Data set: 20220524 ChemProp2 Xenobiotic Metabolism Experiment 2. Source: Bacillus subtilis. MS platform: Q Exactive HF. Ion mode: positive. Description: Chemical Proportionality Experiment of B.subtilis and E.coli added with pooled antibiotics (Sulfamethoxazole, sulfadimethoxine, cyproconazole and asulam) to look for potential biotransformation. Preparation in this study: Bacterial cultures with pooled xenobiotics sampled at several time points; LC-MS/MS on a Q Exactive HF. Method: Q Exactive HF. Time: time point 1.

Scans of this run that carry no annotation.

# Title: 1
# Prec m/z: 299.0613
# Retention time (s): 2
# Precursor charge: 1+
      m/e   rel_int
  299.062       396
  285.028       999
  283.049       118
  268.997       403
  217.106        81
  159.117        77
   91.057       293
   73.047       199

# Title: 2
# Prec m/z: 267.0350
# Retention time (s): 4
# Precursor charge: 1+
      m/e   rel_int
  267.032       132
  252.983       270
  229.001       286
  227.023       106
  222.988       281
   91.058       999
   73.047       572

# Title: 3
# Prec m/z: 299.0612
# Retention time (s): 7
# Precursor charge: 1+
      m/e   rel_int
  299.061       305
  285.027       999
  283.051       126
  268.997       267
  224.780       168
   91.058       283
   73.047       180
   60.061        71

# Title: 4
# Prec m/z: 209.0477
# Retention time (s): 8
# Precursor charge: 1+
      m/e   rel_int
  209.047       301
  192.982        63
  167.092        97
  125.082       999
   66.971        56
   53.016        62
   51.076        56

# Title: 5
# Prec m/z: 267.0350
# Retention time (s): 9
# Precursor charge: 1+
      m/e   rel_int
  267.031       165
  265.019       140
  252.983       155
  229.001       262
  227.020        92
  127.926        77
   91.058       999
   73.047       577

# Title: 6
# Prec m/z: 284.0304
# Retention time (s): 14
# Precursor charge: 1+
      m/e   rel_int
  270.000       528
  269.971       999
  254.732       118
  221.019       716
  119.067       124
   91.057       406
   73.047       233

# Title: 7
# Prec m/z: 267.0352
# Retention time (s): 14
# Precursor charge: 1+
      m/e   rel_int
  267.032       125
  265.018       105
  252.982       197
  229.001       311
  224.798       203
  181.923        75
  181.849        81
   91.058       999
   73.047       565
   73.043        82
   53.975        72

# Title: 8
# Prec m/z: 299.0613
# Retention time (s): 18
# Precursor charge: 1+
      m/e   rel_int
  299.060       302
  285.028       999
  283.051       144
  268.996       240
  227.040       105
  225.043        76
  224.792       186
   91.058       259
   73.047       128
   71.987        63

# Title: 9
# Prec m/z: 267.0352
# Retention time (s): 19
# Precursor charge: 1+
      m/e   rel_int
  267.032       176
  265.021       200
  252.983       195
  247.012        89
  232.031        87
  229.001       253
  227.022       113
   91.058       999
   73.047       704

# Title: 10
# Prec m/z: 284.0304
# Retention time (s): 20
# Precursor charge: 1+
      m/e   rel_int
  269.999       936
  269.976       999
  224.804       415
  224.782       215
   93.055       189
   91.058       664
   73.047       215

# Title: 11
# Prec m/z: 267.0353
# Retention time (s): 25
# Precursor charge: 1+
      m/e   rel_int
  265.018       122
  252.983       225
  251.002        93
  247.010        99
  229.001       284
  227.021        85
  169.084        76
   91.058       999
   74.108        71
   73.047       641

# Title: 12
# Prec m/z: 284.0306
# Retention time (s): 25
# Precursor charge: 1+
      m/e   rel_int
  270.000       447
  269.977       999
  267.995       127
  224.797       239
  162.019        99
  113.977       103
   92.057       155
   91.057       330
   73.047       194

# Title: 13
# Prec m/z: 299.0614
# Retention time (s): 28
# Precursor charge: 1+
      m/e   rel_int
  299.062       337
  285.028       999
  283.051       194
  268.996       353
  229.751        81
  227.041       105
  224.795       231
   92.056        79
   91.058       285
   73.047       180

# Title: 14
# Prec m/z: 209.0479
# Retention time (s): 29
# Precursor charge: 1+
      m/e   rel_int
  209.048       200
  167.093       155
  125.082       999
  111.067        97

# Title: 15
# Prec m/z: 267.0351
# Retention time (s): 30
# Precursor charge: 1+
      m/e   rel_int
  267.035       249
  265.020       101
  252.983       223
  229.001       295
   91.058       999
   73.047       535
   55.062        65

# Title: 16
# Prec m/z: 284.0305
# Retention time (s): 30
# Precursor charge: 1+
      m/e   rel_int
  270.000       484
  269.971       999
  267.997       168
  224.810       225
  224.787       221
  224.223       105
  173.220       101
   91.058       418
   73.047       162
   51.926       111

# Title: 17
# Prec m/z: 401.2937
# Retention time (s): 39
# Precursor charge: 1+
      m/e   rel_int
  224.024       102
  222.824        42
  183.162       127
   91.118        37
   74.097       999

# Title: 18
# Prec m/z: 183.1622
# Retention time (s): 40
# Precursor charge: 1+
      m/e   rel_int
  177.957       125
  159.969        37
  159.946        33
  155.975       210
  155.118        42
  153.102        47
  140.983        58
  138.091        45
  132.959        95
  131.974       195
  117.966        55
  116.966        63
  114.948        52
  113.964       238
  105.034        59
  102.948        46
   96.938        31
   90.948        30
   74.097       999
   72.938        82
   57.070        97
   56.943        30

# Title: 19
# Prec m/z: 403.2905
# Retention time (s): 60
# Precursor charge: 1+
      m/e   rel_int
  399.358        36
  361.833        34
  337.986        36
  303.330        45
  221.767        38
  218.989       308
  208.879        32
  183.162       109
   74.097       999

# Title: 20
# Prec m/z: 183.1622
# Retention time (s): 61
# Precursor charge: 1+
      m/e   rel_int
  177.957        53
  165.103       109
  159.970        37
  155.975       211
  147.091        31
  140.983        76
  139.982        31
  132.959        68
  131.974        89
  117.966        31
  116.966        70
  114.948        34
  113.964       128
  109.076        25
  102.949        66
   74.097       999
   72.938        26
   72.082        28
   70.034        21
   69.070        29
   57.071       100
   56.943        35

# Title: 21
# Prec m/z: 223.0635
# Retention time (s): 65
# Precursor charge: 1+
      m/e   rel_int
  223.064       628
  209.011       179
  207.104       238
  207.034       200
  204.117       100
  198.145       102
  196.112       190
  195.092       999
  180.081       684
  176.873        99
  168.082       130
   91.058       318

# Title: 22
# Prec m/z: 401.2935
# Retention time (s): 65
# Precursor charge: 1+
      m/e   rel_int
  303.343        56
  218.960       177
  218.933       210
  183.161       132
  158.915        51
  127.935        41
   81.061        42
   74.097       999

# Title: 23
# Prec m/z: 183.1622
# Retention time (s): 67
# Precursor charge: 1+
      m/e   rel_int
  177.956        96
  170.975        31
  159.969        43
  155.975       193
  155.118        32
  140.984        98
  139.982        61
  132.959        86
  131.974        78
  117.966        64
  116.966        76
  114.949        32
  113.964       145
  102.949        40
   96.938        46
   89.904        31
   74.097       999
   72.938        41
   69.092        28
   57.071        79

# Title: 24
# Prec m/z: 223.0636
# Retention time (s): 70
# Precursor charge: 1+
      m/e   rel_int
  223.063       574
  209.012       217
  207.104       158
  207.034       302
  196.112       219
  195.091       872
  180.080       999
  168.081       163
   91.058       327
   82.004       111
   73.047       163
   55.902       113
   51.992        89

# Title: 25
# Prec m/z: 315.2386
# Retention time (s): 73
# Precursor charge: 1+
      m/e   rel_int
  303.044       114
  219.967       337
  102.976        54
   77.030        45
   74.097       999
   57.070       105

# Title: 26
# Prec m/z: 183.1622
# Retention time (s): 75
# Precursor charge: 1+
      m/e   rel_int
  177.956       116
  167.945        26
  159.969        47
  155.975       178
  140.983        79
  139.982        37
  135.863        25
  132.959        80
  131.974        83
  117.966        78
  116.966        58
  114.949        29
  113.964        96
  102.949        61
   96.938        35
   74.097       999
   72.938        41
   61.977        26
   57.070        72

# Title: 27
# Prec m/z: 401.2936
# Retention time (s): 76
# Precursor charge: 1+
      m/e   rel_int
  218.943       395
  208.163        42
  183.161       108
   74.097       999
   68.962        39

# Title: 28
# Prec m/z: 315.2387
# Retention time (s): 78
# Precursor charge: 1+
      m/e   rel_int
  303.323        52
  285.056        49
  254.990        47
  219.967       350
   74.097       999
   57.071       111

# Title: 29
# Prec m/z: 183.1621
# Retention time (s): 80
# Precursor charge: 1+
      m/e   rel_int
  177.956        84
  165.102        41
  159.969        39
  159.945        32
  155.974       144
  140.983       112
  139.982        46
  139.087        29
  132.959        88
  131.974        88
  117.966        47
  116.966        45
  113.964       100
  105.034        30
  102.948        41
   96.938        45
   93.080        28
   90.947        27
   80.946        33
   74.097       999
   57.070        89

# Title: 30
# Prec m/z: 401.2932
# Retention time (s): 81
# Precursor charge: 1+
      m/e   rel_int
  218.953       340
  183.163       122
  147.186        46
  133.117        39
   74.097       999
   72.012        40

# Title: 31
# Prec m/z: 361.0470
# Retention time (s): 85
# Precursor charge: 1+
      m/e   rel_int
  333.053       999
  209.000       140
  165.807        52
  147.109        48

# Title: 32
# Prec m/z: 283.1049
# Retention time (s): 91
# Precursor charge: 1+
      m/e   rel_int
  283.105       999
  274.058        40
  273.129        79
  268.975       350
  266.998        57
  224.815       121
  211.096        43
  167.150        49
  108.036        41
   54.993        42

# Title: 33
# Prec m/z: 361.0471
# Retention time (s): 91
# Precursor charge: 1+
      m/e   rel_int
  333.053       999
  317.058        22
  315.042        58
  305.058        20
  287.051        25
  235.817        20
  227.010        59
  224.998        27
  209.001       120
   89.907        24

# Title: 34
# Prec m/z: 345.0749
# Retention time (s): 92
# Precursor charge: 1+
      m/e   rel_int
  345.075        69
  340.095        44
  335.091       814
  324.161        32
  317.080       999
  317.038        28
  303.333        26
  299.070        81
  298.892        26
  229.874        24
  218.808       232
  194.082        28
  193.018        28
   84.960       103
   56.966        27

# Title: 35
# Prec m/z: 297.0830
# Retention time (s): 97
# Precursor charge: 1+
      m/e   rel_int
  287.069       269
  283.030       999
  271.075       831
  269.057       184
  267.043       109
  266.999       249
  253.063       375
  245.022       202
  239.044       101
  227.011       162
  225.043       117
  224.820       134
  224.799       206
  153.066       120
   91.058       278
   73.047       162

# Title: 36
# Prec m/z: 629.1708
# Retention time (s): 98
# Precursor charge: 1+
      m/e   rel_int
  601.518        25
  601.181       162
  583.161        44
  387.067        35
  369.056       268
  359.071       999
  359.031        21
  341.060       285
  323.051        51
  313.064        27
  303.346        27
  303.314        43
  295.056        35
  272.001        52
  235.020        59
  217.976        53
  217.949       226
  204.997        54

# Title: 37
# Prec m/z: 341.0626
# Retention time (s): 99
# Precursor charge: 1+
      m/e   rel_int
  341.060       999
  323.050       248
  272.003       290
  256.045       179
  244.006       179
  235.018       349
  208.090       148
  204.997       629
  151.186       149
   91.058       470
   88.872       149
   80.948       704
   65.959       137

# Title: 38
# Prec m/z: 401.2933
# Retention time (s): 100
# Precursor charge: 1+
      m/e   rel_int
  359.070       156
  225.274        90
  225.252       103
  183.161       135
  101.986        52
   74.097       999

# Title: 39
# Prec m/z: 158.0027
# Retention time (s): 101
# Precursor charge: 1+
      m/e   rel_int
  148.018        31
  130.065        47
  125.003       999
  113.060        58
  106.992       204
   97.008       353
   78.997        83
   72.081        46

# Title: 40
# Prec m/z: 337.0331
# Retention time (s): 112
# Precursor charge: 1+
      m/e   rel_int
  337.031       190
  309.038       999
  293.061        73
  279.045       327
  261.036        57
  235.019        97
  224.816        84
  224.793        98
  202.845        49
  181.095        64
  168.013        75
  163.087        88
  104.993        48

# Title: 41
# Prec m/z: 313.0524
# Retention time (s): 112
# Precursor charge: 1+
      m/e   rel_int
  303.068       999
  285.058       662
  273.075       131
  267.049        84
  255.064       648
  244.163        55
  237.054       104
  224.808       199
  198.232        55
   84.960       186

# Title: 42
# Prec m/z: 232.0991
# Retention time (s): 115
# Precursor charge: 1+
      m/e   rel_int
  221.259        49
  221.232        22
  184.105       118
  183.103        29
  182.101       999
  181.097       107
  174.127        49
  154.105        24
  126.075        63
  125.071        27

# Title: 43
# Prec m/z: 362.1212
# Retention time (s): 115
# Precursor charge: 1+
      m/e   rel_int
  303.340        68
  303.068       347
  287.304        56
  285.059       248
  255.065       150
  237.054        70
  217.836       449
  217.809       182
  209.075        60
  181.097       999
  151.868        54
  142.812        45
  125.070        52
   64.060        46
   57.078        45

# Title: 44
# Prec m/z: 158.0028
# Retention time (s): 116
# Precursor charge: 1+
      m/e   rel_int
  148.018        30
  130.065        61
  125.003       999
  113.060        45
  106.992       219
   97.008       350
   78.998        79
   72.081        49

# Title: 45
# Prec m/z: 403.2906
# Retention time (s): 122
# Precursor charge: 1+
      m/e   rel_int
  317.785        67
  303.326       111
  218.997       461
  183.161        72
  123.031        47
   98.896        56
   74.097       999
   65.067        50
   56.995        42

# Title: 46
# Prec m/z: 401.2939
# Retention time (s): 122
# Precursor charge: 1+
      m/e   rel_int
  319.163        64
  224.820       109
  183.162       116
  147.186        66
  112.967        51
   74.097       999

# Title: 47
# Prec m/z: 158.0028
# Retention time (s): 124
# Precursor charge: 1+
      m/e   rel_int
  148.018        33
  130.065        44
  125.003       999
  113.060        39
  106.992       230
   97.008       370
   78.998        85
   72.081        48

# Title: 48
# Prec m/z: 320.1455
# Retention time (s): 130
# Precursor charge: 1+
      m/e   rel_int
  320.146        72
  315.140       576
  303.158        55
  297.129       999
  292.200        52
  287.145       472
  279.120        72
  269.134       207
  251.125        85
  241.137        50
  240.057        43
  224.834        41
  224.813        99
  215.187        47
  193.133       244
  184.046        42
   70.066        59
   52.037        39

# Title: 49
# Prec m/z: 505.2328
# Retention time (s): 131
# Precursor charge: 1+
      m/e   rel_int
  431.985        29
  336.119        29
  331.117       434
  313.107       999
  303.122       280
  295.095        65
  285.112       420
  267.101        75
  224.835        30
  224.814        48
  193.134        25
  154.090        31
  120.982        35
  102.971        81
   84.960       669

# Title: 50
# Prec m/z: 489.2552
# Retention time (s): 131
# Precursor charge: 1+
      m/e   rel_int
  479.270        96
  425.057        36
  320.146        53
  315.139       602
  297.129       999
  287.145       230
  279.118        66
  269.133       113
  254.122        57
  251.124        69
  224.830        34
  224.810        57
  193.133       169
  185.999        35
  143.166        33

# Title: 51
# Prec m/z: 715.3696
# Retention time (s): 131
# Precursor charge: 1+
      m/e   rel_int
  336.124        57
  331.118       410
  313.107       999
  303.122       171
  295.097        54
  285.111       184
  224.815        88
  102.970        41
   84.960       331
   76.024        38
   66.943        39

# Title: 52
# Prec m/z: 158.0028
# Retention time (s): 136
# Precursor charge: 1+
      m/e   rel_int
  148.019        27
  130.066        34
  125.003       999
  113.060        40
  106.992       235
   97.008       389
   86.097        81
   78.998        89
   72.081        45
   69.070        22

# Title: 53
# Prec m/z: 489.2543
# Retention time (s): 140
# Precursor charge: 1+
      m/e   rel_int
  479.269        66
  425.943        67
  425.880        65
  357.136        58
  315.140       725
  303.323       113
  297.129       999
  287.145       332
  279.119       101
  269.133       165
  251.124       101
  218.167        79
  218.140       592
  193.134       190
   57.902        48

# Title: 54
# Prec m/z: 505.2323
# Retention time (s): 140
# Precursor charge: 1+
      m/e   rel_int
  463.842        28
  336.121        54
  331.117       339
  313.106       999
  313.075        26
  303.122       276
  295.096        98
  285.111       353
  267.101        47
  251.109        25
  224.814        72
  102.970       114
   92.080        29
   84.960       673
   64.986        29

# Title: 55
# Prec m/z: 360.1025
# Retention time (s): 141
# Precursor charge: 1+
      m/e   rel_int
  337.087       999
  309.092       200
  307.076       135
  303.332        77
  291.082       186
  289.067       127
  276.073        65
  267.045        92
  229.155        82
  224.822       137
  224.801        87
  224.003       139
  215.084        69
  193.133       173
  169.075       117
   70.066       279
   70.062        63
   63.949        62

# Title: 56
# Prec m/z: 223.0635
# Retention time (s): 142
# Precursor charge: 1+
      m/e   rel_int
  177.041       999
  159.079       614
   99.036       519
   91.058       891
   66.911       626

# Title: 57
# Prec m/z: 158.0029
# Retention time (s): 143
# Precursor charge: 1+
      m/e   rel_int
  148.018        33
  130.065        22
  125.003       999
  113.060        36
  106.992       223
   97.008       373
   95.049        23
   78.998       114
   72.081        47

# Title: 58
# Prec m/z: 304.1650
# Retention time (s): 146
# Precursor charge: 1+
      m/e   rel_int
  220.409        63
  219.685       360
  186.055       130
  102.303        48
   74.097       999
   57.071       125

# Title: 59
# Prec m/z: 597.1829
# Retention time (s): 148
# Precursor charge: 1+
      m/e   rel_int
  584.912        40
  569.184        93
  371.072       279
  353.061        76
  343.077       999
  327.081        74
  325.066        97
  303.317        48
  288.070        44
  218.133        82
  218.107       414
   66.013        35

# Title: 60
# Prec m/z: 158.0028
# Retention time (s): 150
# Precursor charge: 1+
      m/e   rel_int
  148.018        32
  130.065       254
  125.003       999
  113.060        37
  106.992       228
   97.008       340
   95.049        26
   78.998        87
   72.081        38

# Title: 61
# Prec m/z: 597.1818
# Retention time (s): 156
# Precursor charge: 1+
      m/e   rel_int
  569.187       122
  371.071        52
  353.060       171
  343.076       999
  217.897        59

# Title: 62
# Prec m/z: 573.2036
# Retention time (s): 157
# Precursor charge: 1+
      m/e   rel_int
  347.091        78
  329.081       317
  329.038        26
  324.100        32
  319.096       556
  303.331        34
  301.085       999
  301.046        34
  283.076        69
  218.076       107
  218.049        82

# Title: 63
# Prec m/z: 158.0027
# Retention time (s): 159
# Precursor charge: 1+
      m/e   rel_int
  148.018        36
  130.065        31
  125.003       999
  113.060        41
  106.992       246
   97.008       369
   78.997        89
   72.081        38
